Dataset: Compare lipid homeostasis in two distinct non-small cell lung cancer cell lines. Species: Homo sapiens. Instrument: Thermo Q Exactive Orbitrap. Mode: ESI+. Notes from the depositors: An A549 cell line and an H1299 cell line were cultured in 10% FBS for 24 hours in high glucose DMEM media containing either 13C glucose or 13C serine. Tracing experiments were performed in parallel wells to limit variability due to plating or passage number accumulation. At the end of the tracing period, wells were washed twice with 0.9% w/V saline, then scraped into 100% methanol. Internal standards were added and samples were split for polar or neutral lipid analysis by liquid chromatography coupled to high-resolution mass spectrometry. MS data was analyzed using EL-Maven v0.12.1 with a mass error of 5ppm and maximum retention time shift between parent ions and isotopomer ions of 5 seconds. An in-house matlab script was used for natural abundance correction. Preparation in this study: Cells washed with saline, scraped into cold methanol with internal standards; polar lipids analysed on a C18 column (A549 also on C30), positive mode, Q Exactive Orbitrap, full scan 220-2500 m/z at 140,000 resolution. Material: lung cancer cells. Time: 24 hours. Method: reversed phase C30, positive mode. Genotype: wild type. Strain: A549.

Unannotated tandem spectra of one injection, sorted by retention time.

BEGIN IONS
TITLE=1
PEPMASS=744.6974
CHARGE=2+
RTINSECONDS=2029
59.0605 13
60.0558 7
60.0809 15
83.0854 3
91.9913 4
105.0698 46
117.0698 8
120.0808 3
122.0963 9
131.0856 17
143.0859 3
145.1012 5
157.1004 4
266.2794 3
355.2993 10
367.2981 3
382.3090 6
384.3255 75
386.3410 100
399.3351 8
400.3575 7
401.3521 33
403.3680 28
417.3458 4
485.2313 3
663.5790 5
667.6146 10
681.5955 3
END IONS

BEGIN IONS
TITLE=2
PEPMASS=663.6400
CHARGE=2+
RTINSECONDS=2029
55.0545 5
100.1120 47
109.7166 5
117.1386 14
126.2318 5
150.0483 6
154.6155 5
160.8396 6
162.8509 5
167.2736 5
302.5098 7
307.7177 5
307.7509 6
310.2361 5
310.8701 5
364.3580 18
381.3839 100
383.1389 13
439.2032 42
495.2661 88
551.3275 41
607.3867 10
645.6245 21
END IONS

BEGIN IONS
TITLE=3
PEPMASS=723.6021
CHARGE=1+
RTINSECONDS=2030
55.9912 1
59.0493 1
59.0603 1
67.9774 1
72.9917 1
88.8639 1
126.0797 1
447.0302 1
490.8048 1
723.5996 100
END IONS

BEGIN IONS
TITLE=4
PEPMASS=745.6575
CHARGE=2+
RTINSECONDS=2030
60.0557 3
60.0808 10
101.0598 3
105.0698 45
106.0728 4
117.0697 11
122.0965 8
131.0852 13
145.1010 4
201.1636 4
206.1450 3
215.1787 5
355.2986 10
367.3006 4
370.6308 3
383.3164 3
384.3257 100
385.3284 29
386.3400 34
387.3446 45
399.0567 4
401.3524 63
402.3546 16
403.3653 10
404.3725 9
534.5411 4
665.5966 17
668.6211 5
END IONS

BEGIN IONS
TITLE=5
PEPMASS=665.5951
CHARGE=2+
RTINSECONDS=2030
83.0856 5
91.9973 2
100.1119 100
105.0698 2
117.1385 20
364.3560 21
366.3719 22
381.3831 95
383.3988 91
384.3252 4
647.6441 66
END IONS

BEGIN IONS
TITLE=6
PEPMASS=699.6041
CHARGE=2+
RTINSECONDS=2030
84.1640 7
84.7908 6
91.0543 5
91.9981 6
95.0854 7
105.0697 70
117.0700 18
122.0965 15
129.0695 7
131.0853 25
136.0276 6
145.1011 8
173.1322 9
212.6890 7
272.5928 6
355.2984 10
365.2834 8
382.3111 34
384.3250 100
399.3351 31
400.3162 17
400.3569 21
401.3552 28
417.3446 21
451.1258 7
651.1121 6
663.5827 18
671.1758 6
END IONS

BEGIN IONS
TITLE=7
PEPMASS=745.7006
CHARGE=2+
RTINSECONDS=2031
59.0493 4
60.0556 4
60.0808 10
105.0698 43
106.0730 6
117.0697 13
122.0962 7
131.0854 17
145.1009 5
157.1012 3
173.1328 3
187.1485 3
271.7212 3
353.8480 3
355.2986 12
356.3025 4
367.2977 8
384.3256 100
385.3285 30
386.3400 33
387.3452 43
401.3516 57
402.3041 3
402.3546 16
403.3681 10
404.3695 9
665.5967 17
668.6101 5
END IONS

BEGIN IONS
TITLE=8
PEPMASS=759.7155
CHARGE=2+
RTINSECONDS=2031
56.1227 4
59.0605 100
60.3040 4
67.2927 4
74.0964 84
75.0996 8
93.3304 6
101.4325 5
105.0698 19
174.8085 5
176.2275 5
233.6009 5
384.3250 22
385.3281 17
386.3388 8
401.3551 11
402.3542 9
414.3709 20
415.3777 26
431.3980 7
654.2452 6
697.3102 6
697.7164 7
END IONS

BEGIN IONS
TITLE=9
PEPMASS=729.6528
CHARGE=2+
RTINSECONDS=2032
60.3025 4
95.0851 5
105.0699 51
117.0700 25
122.0961 6
131.0853 29
143.0854 8
145.1011 15
153.8042 4
169.4503 4
173.1313 5
187.1479 5
201.1631 4
219.9700 4
355.2988 16
383.3308 5
384.3262 100
385.3282 29
386.3420 39
387.3428 4
390.0936 5
401.3511 39
402.3539 12
403.3663 6
412.3570 59
429.3835 31
488.9769 4
693.6334 6
END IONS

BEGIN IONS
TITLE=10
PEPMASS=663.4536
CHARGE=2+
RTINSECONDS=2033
51.0835 4
57.0700 8
66.0345 4
71.2923 4
81.9347 5
82.6910 5
93.4169 6
100.1120 43
103.1537 5
117.1382 11
304.6219 6
357.3187 5
364.3553 24
381.3833 86
383.1392 15
439.2023 54
489.4149 5
495.2654 100
505.0753 6
551.3276 45
607.3828 8
645.6282 28
END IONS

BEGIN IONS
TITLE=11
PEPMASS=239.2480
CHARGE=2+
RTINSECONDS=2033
50.5985 1
59.2419 1
63.6349 1
89.0596 3
116.9679 4
117.9712 2
120.6923 1
121.3010 1
130.1594 1
133.0857 1
157.1697 9
197.0414 2
215.4182 1
239.2478 100
END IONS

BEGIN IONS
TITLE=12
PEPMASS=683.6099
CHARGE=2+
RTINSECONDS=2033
83.0855 4
91.0540 3
95.0855 5
100.1120 69
101.1152 18
105.0698 33
117.0698 16
117.1385 16
118.1420 3
122.0963 5
131.0854 28
143.0859 3
145.1013 6
159.1164 4
173.1323 5
187.1481 4
355.2996 16
364.3546 11
365.3603 26
366.3644 13
367.2982 6
381.3835 47
382.3868 100
383.3897 63
384.3255 93
386.3424 4
401.3525 31
647.6353 99
END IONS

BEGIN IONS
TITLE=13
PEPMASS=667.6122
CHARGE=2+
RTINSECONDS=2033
66.1776 5
83.0855 6
88.9094 4
100.1120 67
101.1155 23
105.0698 95
117.0696 15
117.1384 10
122.0963 7
131.0852 20
145.1006 8
308.7605 5
331.9851 4
338.9168 4
353.7547 5
355.2950 5
366.3660 11
367.3763 6
381.3824 17
382.3859 45
383.3928 31
384.2819 6
384.3261 54
384.4012 40
385.4061 25
386.3412 100
608.2968 4
649.6510 55
END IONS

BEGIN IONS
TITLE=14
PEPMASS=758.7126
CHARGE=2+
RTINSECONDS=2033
58.0653 5
59.0492 3
74.0964 100
74.2133 3
77.5498 3
78.1158 3
79.0186 3
81.0699 3
89.0637 3
91.4959 3
91.9908 3
96.5156 3
105.0698 29
122.0961 6
131.0852 6
198.9021 4
233.2119 4
354.8662 4
355.2959 7
360.2664 4
384.3253 53
386.3401 11
394.7053 5
401.3513 28
414.3718 58
431.3977 14
END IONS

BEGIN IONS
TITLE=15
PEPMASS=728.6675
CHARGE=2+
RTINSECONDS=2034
52.0848 3
61.4750 3
73.0106 4
83.5280 3
93.6383 3
98.4378 3
105.0699 27
117.0698 10
131.0856 16
145.1010 6
161.0840 3
173.1322 4
174.2394 3
188.3114 4
214.6574 4
245.5319 3
355.2965 9
382.3869 6
384.3257 100
386.3409 25
401.3531 38
403.3695 5
647.6391 4
665.5920 7
END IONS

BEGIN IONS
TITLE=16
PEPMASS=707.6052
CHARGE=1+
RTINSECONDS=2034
91.9917 6
120.0864 3
189.0364 3
439.6643 3
707.6046 100
END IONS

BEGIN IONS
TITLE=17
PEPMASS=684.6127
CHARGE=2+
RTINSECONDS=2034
100.1120 38
101.1153 17
105.0699 58
106.0733 11
117.0697 22
122.0966 7
131.0851 35
132.0889 9
143.0857 8
145.1013 10
275.8797 6
355.2978 13
356.3028 18
365.3613 10
366.3644 11
367.3665 7
381.3817 15
382.3857 51
383.3902 40
384.3253 90
384.3932 17
385.3281 100
385.3757 9
386.3425 8
401.3525 21
402.3564 29
621.7888 7
648.6367 68
END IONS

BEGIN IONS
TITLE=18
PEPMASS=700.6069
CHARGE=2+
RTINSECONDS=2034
59.0492 13
78.6572 10
82.3994 10
95.0850 13
105.0698 100
106.0729 12
117.0697 20
122.0959 23
131.0854 30
145.1007 18
174.3974 11
179.2888 12
220.5229 13
254.7014 12
382.3078 16
383.3097 12
384.3239 69
385.3273 64
386.3381 56
401.3569 29
402.3543 20
403.3644 16
454.1758 13
580.4749 15
616.6355 13
664.5787 16
690.1744 15
END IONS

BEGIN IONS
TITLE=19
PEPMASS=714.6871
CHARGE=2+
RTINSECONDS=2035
77.5662 2
105.0698 49
106.0733 4
117.0699 3
122.0962 6
131.0856 4
145.1011 2
194.1642 2
294.2788 3
355.5235 2
384.3255 12
385.3279 7
386.3414 100
401.3524 3
402.3539 3
403.3693 17
414.3730 13
415.3769 14
462.1025 2
END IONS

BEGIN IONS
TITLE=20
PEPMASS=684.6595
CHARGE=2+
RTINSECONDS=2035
100.1120 32
101.1153 18
105.0698 51
106.0733 9
117.0696 19
117.1390 10
131.0853 35
132.0891 7
143.0858 6
145.1013 11
159.1165 6
173.1323 6
188.1507 6
355.3008 15
356.3016 13
366.3626 8
367.3653 7
381.3839 13
382.3852 37
383.3912 45
384.3261 70
384.3941 16
385.3294 100
386.3401 9
401.3512 20
402.3551 29
648.6392 44
697.8401 6
END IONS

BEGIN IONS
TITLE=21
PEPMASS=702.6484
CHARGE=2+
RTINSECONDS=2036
81.0699 3
95.0854 3
105.0698 37
106.0732 8
117.0697 18
118.0731 4
122.0962 6
131.0855 25
132.0889 5
143.0854 4
145.1007 8
146.1042 3
159.1171 3
173.1322 3
187.1481 3
201.1636 4
215.1789 3
355.2985 10
356.3018 13
358.3100 17
367.3006 4
368.3033 7
375.3362 4
384.3255 81
385.3288 100
401.3520 37
402.3559 41
666.5990 12
END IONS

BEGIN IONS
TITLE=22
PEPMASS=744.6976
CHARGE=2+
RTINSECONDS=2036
59.0605 11
60.0557 8
60.0809 15
95.0853 3
97.1007 3
105.0697 51
117.0696 8
122.0965 10
131.0855 12
143.0856 3
145.1010 6
201.1637 3
272.5201 2
355.2986 10
367.2984 6
382.3095 7
384.3256 84
386.3413 100
399.3359 6
400.3606 5
401.3525 40
403.3673 35
417.3451 6
663.5797 4
667.6091 10
681.5863 4
697.5661 3
698.0839 3
END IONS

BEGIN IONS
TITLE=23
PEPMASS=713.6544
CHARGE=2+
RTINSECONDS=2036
54.1665 3
60.4312 3
84.6017 4
105.0698 72
117.0698 14
120.2615 5
122.0965 8
131.0852 12
145.1012 5
253.5220 5
318.5513 4
355.2971 5
381.3926 5
384.3254 50
386.3412 12
387.3436 5
401.3534 17
412.3580 12
414.3728 100
431.3997 8
648.1078 5
END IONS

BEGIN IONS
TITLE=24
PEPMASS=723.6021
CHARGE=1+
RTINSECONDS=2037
52.0821 1
58.9172 1
59.0492 2
59.0603 1
169.0683 1
208.1928 1
222.1590 1
280.7784 1
292.2614 1
433.0214 1
546.7799 1
649.3163 1
723.5997 100
END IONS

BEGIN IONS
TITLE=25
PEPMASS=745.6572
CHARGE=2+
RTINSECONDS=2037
60.0556 9
60.0808 14
95.4157 4
105.0697 39
106.0733 6
117.0695 17
122.0961 7
131.0852 17
145.1012 8
247.2430 4
271.4649 4
292.0449 4
312.9853 4
354.8872 4
355.2994 10
356.3000 7
363.7379 4
384.3259 100
385.3299 29
386.3415 32
387.3453 54
400.3429 5
401.3526 54
402.3526 15
403.3686 8
404.3713 13
406.3265 4
665.5954 12
END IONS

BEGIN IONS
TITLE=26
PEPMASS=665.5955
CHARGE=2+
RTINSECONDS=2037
55.0545 3
83.0853 4
95.0854 2
100.1120 94
117.1384 21
364.3563 26
366.3727 22
381.3834 100
383.3991 99
384.3250 4
647.6440 67
END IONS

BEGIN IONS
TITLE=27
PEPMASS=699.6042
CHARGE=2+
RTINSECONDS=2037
51.1918 5
73.7180 5
75.1987 5
99.1986 6
102.5059 6
105.0698 64
116.2543 5
117.0698 19
121.7876 6
122.0960 19
127.8755 6
131.0855 30
145.0371 5
145.1011 10
171.1164 10
324.8378 6
353.2792 7
355.2996 15
367.2953 7
382.3116 38
383.0465 7
384.3259 100
399.3369 29
400.3152 10
400.3577 14
401.3524 38
417.3468 21
663.5806 9
END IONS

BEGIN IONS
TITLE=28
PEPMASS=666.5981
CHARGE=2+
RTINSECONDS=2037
55.0545 2
83.0855 4
95.0854 2
100.1120 100
101.1091 3
101.1153 16
117.1387 21
118.1420 4
364.3553 14
365.3604 18
366.3729 13
367.3753 13
381.3839 53
382.3867 68
383.3992 49
384.4027 67
385.3305 3
648.6473 82
END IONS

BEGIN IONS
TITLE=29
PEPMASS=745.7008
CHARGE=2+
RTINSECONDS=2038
59.0492 5
59.0603 5
60.0808 13
91.9905 3
105.0697 44
106.0733 5
117.0698 15
122.0960 11
131.0855 19
143.0854 5
145.1009 5
173.1330 4
174.4529 4
271.9912 4
355.2988 13
367.2985 6
384.3258 100
385.3294 31
386.3409 35
387.3446 51
401.3525 65
402.3548 15
403.3667 8
404.3696 17
665.5995 25
668.6210 5
682.4856 4
765.7421 4
END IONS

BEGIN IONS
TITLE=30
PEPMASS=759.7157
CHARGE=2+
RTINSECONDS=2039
58.0653 5
59.0606 100
68.0553 4
74.0964 81
75.0997 11
76.3413 5
80.6432 4
88.9958 4
94.7063 4
97.0764 5
105.0697 24
123.0986 5
131.0856 5
141.6886 5
215.4113 5
269.8535 5
293.3967 5
352.2925 5
384.3257 19
385.3274 26
386.3407 8
401.3497 9
402.3524 9
414.3714 23
415.3740 32
432.4060 6
502.5518 5
521.7499 5
END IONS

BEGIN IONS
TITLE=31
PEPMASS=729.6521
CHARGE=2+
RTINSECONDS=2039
67.0544 5
95.0854 6
105.0698 55
117.0698 23
120.0817 4
122.0961 11
131.0854 35
145.1012 11
159.1170 6
170.4295 4
187.1485 6
355.2982 17
367.2972 4
383.3287 11
384.3254 100
385.3273 27
386.3408 32
387.3461 7
395.3272 4
401.3522 48
402.3550 12
412.3575 59
429.3849 25
431.9179 4
450.2489 4
496.6226 5
617.2185 5
693.6260 8
END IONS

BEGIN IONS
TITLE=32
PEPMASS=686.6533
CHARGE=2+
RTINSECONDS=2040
81.0697 3
83.0855 3
95.0855 3
97.1012 2
105.0698 89
106.0731 17
117.0697 12
118.0728 4
122.0963 12
131.0855 16
132.0887 4
145.1010 6
146.1046 2
159.1165 3
215.1793 3
355.3002 8
356.3013 8
358.3086 4
367.2995 4
384.3255 36
385.3286 47
386.3412 84
387.3445 100
401.3509 10
402.3550 17
403.3690 8
404.3710 12
668.6135 4
END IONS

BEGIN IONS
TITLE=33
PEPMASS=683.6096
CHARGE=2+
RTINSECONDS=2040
83.0854 4
91.9919 3
95.0856 5
100.1119 74
101.1152 19
105.0698 30
117.0697 14
117.1386 12
118.1416 5
122.0960 5
131.0854 21
143.0852 4
145.1006 8
159.1163 3
173.1327 3
201.1637 4
355.3008 10
364.3564 13
365.3592 26
366.3636 18
367.2995 6
381.3830 49
382.3863 98
383.3895 70
384.3254 95
386.3400 5
401.3521 30
647.6349 100
END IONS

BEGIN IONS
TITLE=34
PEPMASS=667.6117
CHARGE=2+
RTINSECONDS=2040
83.0852 7
91.9984 8
100.1119 63
101.1156 21
105.0697 88
117.0698 14
117.1385 16
122.0964 7
131.0855 17
144.1572 5
145.1007 9
355.2959 12
364.3576 7
365.3615 12
366.3665 9
367.3734 12
381.3811 20
382.3867 34
383.3929 41
384.2810 6
384.3253 44
384.4008 38
385.4050 26
386.2913 6
386.3409 100
401.3511 6
403.3663 5
649.6492 59
END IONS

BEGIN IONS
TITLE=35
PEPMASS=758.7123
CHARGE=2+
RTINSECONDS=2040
53.7663 2
55.3791 3
58.0653 6
58.2882 2
59.0493 3
71.9555 3
74.0964 100
91.9973 6
101.4233 2
105.0699 25
117.0698 4
131.0855 9
145.6566 2
187.1481 4
214.9172 3
261.1319 3
355.2971 6
384.3254 47
386.3399 11
401.3511 18
414.3733 43
431.4006 4
608.2247 3
624.0455 3
695.6291 5
END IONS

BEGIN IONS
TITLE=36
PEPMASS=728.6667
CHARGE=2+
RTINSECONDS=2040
52.4219 3
73.9973 4
91.0319 3
105.0695 23
117.0700 11
120.9055 3
121.5827 3
122.0964 5
131.0854 10
145.1012 8
174.3163 3
177.0232 4
186.4239 4
195.0232 4
353.2877 4
355.2966 11
382.3861 8
384.2760 5
384.3253 100
386.3413 21
401.3521 43
455.7468 4
557.1460 4
571.6789 4
665.5950 7
END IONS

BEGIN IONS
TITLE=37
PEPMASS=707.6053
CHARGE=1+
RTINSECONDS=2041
155.1674 3
200.1819 3
454.3473 3
481.7345 3
672.1156 3
707.6045 100
END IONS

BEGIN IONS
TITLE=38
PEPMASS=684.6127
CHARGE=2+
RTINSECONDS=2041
91.9907 7
100.1119 25
101.1155 16
105.0699 50
106.0729 11
117.0699 23
117.1385 6
131.0854 33
132.0888 7
145.1012 9
187.1466 6
205.9982 7
235.9937 6
355.2996 11
356.3023 11
365.3593 10
366.3613 11
368.3012 10
381.3836 15
382.3866 46
383.3902 47
384.3248 66
384.3904 20
385.3290 100
386.3414 13
401.3505 21
402.3553 31
648.6387 63
END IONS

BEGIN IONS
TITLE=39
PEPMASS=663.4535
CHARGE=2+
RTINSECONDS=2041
56.8365 5
57.0701 6
64.3505 6
75.2119 6
75.9602 6
96.8301 6
100.1121 45
134.3275 6
163.2227 7
175.5670 6
190.0406 8
218.0172 6
218.6101 6
272.5222 8
276.5042 6
327.0794 9
352.7070 7
364.3569 24
381.3840 88
383.1391 14
439.2034 46
495.2659 100
551.3282 42
607.3854 12
645.6235 23
END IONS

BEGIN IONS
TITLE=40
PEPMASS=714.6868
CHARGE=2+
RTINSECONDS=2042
58.0651 2
105.0697 53
106.0731 2
117.0693 2
122.0967 4
131.0859 3
358.3104 3
384.3265 11
385.3289 6
386.3409 100
387.3437 3
392.9682 2
401.3517 4
402.3563 3
403.3685 16
414.3711 14
415.3737 12
483.0434 2
499.5959 2
586.0475 2
697.4799 3
END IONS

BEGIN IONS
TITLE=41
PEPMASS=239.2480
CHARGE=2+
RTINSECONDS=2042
60.3159 1
61.7046 1
77.4522 1
81.7507 1
89.0596 3
91.9901 1
116.9677 3
117.9709 1
130.1586 1
133.0857 1
142.3431 1
148.7790 1
154.2958 1
157.1696 12
162.6445 1
197.0414 2
239.2477 100
END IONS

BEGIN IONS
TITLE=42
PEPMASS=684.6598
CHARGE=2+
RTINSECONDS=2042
100.1121 31
101.1155 15
105.0696 59
106.0732 11
117.0698 22
131.0853 31
132.0888 7
143.0847 7
145.1008 10
146.1037 8
351.8496 6
355.2990 13
356.3018 14
365.3594 11
366.3661 7
368.3037 6
381.3820 14
382.3867 37
383.3885 49
384.3253 67
384.3927 17
385.3289 100
386.3414 15
401.3510 20
402.3556 23
646.6335 8
648.6359 57
689.4152 6
END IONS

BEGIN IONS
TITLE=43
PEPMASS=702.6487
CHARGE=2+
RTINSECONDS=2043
81.0699 3
105.0698 42
106.0730 8
109.1012 2
117.0697 18
118.0731 4
122.0965 6
131.0855 25
132.0884 5
143.0854 3
145.1012 11
146.1041 3
159.1167 4
173.1323 3
187.1480 3
201.1634 3
355.2990 15
356.3023 14
358.3093 17
367.2975 3
368.3023 4
375.3364 4
384.3254 79
385.3289 100
401.3522 34
402.3022 2
402.3553 41
666.5997 14
END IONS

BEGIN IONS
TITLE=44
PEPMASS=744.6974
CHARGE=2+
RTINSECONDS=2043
58.0653 3
59.0607 10
60.0556 6
60.0809 14
90.1405 2
95.0853 3
105.0698 40
117.0697 7
122.0963 11
131.0854 12
145.1010 4
171.1181 3
215.1783 2
355.2988 7
367.2994 3
382.3094 5
384.3255 65
386.3413 100
390.5144 2
399.3365 6
400.3584 5
401.3524 31
403.3677 23
417.3457 5
464.9687 3
667.6114 7
END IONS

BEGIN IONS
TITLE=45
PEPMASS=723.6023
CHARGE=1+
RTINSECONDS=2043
59.0495 1
59.0606 1
140.1173 1
167.9084 1
723.5991 100
END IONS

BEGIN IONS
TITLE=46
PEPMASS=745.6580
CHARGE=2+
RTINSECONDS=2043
59.0605 6
60.0557 4
60.0809 10
105.0699 41
117.0699 9
122.0964 11
131.0854 17
145.1012 5
157.1010 4
275.4782 4
355.2992 14
367.3003 8
384.3253 100
385.3295 34
386.3411 27
387.3439 35
401.3529 58
402.3560 10
403.3677 8
404.3696 10
411.4043 4
521.0475 5
610.8860 4
637.5880 4
665.5980 20
695.8841 4
698.0940 4
712.0119 4
END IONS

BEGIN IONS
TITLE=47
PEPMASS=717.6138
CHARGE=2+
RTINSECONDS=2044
57.0701 5
105.0698 98
117.0695 23
122.0963 22
131.0855 21
143.0852 7
145.1007 7
155.0858 6
173.1325 8
199.1467 6
355.2982 12
358.3134 9
372.3274 26
382.3091 16
384.3256 100
385.3292 19
386.3411 36
387.3448 37
399.3370 19
400.3203 15
401.3505 40
402.3557 11
403.3689 5
404.3690 6
417.3451 24
663.5695 8
668.6161 6
681.5891 7
END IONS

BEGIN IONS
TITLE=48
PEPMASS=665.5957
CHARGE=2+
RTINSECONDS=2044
83.0857 5
100.1119 97
105.0699 2
117.1385 23
364.3565 22
366.3728 23
381.3834 100
383.3990 96
384.3247 4
647.6444 65
END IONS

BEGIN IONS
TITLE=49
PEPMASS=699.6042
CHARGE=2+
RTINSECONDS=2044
62.7588 6
76.0051 6
81.0699 8
83.0854 6
91.9912 11
98.9937 6
100.1117 7
105.0697 71
109.1012 8
115.2135 7
117.0695 10
118.0230 7
122.0962 12
131.0853 27
145.1016 15
157.1012 6
163.2002 8
174.6519 7
348.7094 6
382.3085 36
384.3251 100
399.3361 30
400.3140 12
400.3595 14
401.3529 31
417.3480 18
663.5825 11
681.5876 13
END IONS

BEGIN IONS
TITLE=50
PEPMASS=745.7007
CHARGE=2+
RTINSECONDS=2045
60.0557 6
60.0809 12
105.0697 36
106.0732 9
117.0699 8
131.0857 19
143.7419 5
269.4498 4
271.8784 4
315.0264 4
355.2980 7
356.3018 4
382.3127 6
384.3261 100
385.3286 32
386.3420 38
387.2998 7
387.3448 48
401.3527 55
402.3562 15
403.3679 10
404.3697 12
404.4205 4
505.2340 4
664.5876 5
665.5986 13
668.6169 7
710.9616 5
END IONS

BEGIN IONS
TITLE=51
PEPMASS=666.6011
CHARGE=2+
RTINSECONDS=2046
55.0544 4
59.0492 2
81.0696 2
83.0854 6
97.1005 2
100.1120 100
101.1088 2
101.1150 18
117.1386 23
118.1419 3
355.8324 2
364.3565 10
365.3599 15
366.3706 11
367.3757 18
381.3839 46
382.3868 62
382.4359 4
383.3994 46
384.3276 4
384.4023 64
505.1595 2
648.6476 82
697.0063 2
END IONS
